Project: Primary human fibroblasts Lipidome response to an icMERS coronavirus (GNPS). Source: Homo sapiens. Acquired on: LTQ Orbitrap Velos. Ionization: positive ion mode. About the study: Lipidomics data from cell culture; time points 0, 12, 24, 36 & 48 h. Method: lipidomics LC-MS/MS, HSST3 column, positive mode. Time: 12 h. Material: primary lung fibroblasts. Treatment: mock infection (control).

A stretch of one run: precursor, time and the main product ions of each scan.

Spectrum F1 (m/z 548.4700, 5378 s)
strong (>30%): 531.490 530.549 475.505
medium (5-30%): 540.117 513.345 504.287 490.588 489.402 488.425 471.293

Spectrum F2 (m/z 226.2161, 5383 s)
strong (>30%): 208.119 167.160 166.072
medium (5-30%): 209.116 184.214 155.177 150.175 141.130 100.104 86.080

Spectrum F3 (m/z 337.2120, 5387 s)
strong (>30%): 319.259 252.231 249.144 123.117 111.117 111.080 109.101 106.905 104.992 95.086

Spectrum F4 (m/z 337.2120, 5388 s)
strong (>30%): 319.276
medium (5-30%): 320.300 301.321 279.297 277.044 263.208 259.174 252.255 238.286 169.176

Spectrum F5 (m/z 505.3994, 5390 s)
strong (>30%): 487.461
medium (5-30%): 497.754 496.963 488.307 469.419 459.479 447.176 445.400 417.307 283.220

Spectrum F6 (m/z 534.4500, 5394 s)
strong (>30%): 517.418 516.491
medium (5-30%): 492.505 490.327 476.092 473.675 460.235 449.410 447.337 385.296

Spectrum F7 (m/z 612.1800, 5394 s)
strong (>30%): 357.066 356.069 355.069 285.009 221.083 149.044
medium (5-30%): 402.981 301.058 299.061 287.006

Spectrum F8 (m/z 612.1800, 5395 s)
strong (>30%): 357.112 356.089 355.108
medium (5-30%): 595.546 594.531 593.531 579.283
weak (<5%): 373.155 283.124 281.201

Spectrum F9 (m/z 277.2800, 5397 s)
strong (>30%): 146.124
medium (5-30%): 259.284 203.258 132.110
weak (<5%): 235.212 231.255 221.170 217.178 151.123 146.928

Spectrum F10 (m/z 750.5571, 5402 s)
strong (>30%): 733.768 732.855 690.606 626.758 364.352
medium (5-30%): 731.802 665.397 652.641 390.365 387.294
